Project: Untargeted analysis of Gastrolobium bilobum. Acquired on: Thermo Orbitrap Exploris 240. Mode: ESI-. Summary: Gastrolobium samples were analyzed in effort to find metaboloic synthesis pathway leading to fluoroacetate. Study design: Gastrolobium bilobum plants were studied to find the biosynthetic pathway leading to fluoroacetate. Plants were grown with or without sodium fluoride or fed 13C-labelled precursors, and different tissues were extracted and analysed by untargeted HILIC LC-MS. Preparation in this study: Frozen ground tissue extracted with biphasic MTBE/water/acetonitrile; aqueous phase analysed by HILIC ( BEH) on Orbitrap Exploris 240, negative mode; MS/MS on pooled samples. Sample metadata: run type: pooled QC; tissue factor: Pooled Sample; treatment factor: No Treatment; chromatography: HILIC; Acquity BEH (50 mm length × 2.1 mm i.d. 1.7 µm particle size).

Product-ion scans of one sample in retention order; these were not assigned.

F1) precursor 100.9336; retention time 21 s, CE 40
83.9309|9; 100.9336|999

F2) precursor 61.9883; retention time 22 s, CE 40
61.9884|999

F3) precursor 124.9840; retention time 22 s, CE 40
61.9884|999

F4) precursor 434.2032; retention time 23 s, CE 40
61.9883|999; 202.0787|43

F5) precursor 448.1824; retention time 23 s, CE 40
61.9884|999; 146.9660|12; 202.0788|146; 203.0826|23

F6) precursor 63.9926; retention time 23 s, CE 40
63.9926|999

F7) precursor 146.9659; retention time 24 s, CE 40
61.9884|999; 102.9316|11; 146.9661|70

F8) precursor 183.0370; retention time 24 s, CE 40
61.9884|999; 68.9958|130; 111.0089|24; 112.9857|224; 124.9844|14; 136.8914|15

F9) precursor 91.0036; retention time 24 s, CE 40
44.9982|999

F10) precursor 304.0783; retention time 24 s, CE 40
61.9884|999; 124.9841|18; 165.9086|13; 202.0789|53

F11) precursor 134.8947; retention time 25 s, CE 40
99.9258|26; 134.8947|999

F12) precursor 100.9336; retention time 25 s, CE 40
83.9309|9; 100.9336|999
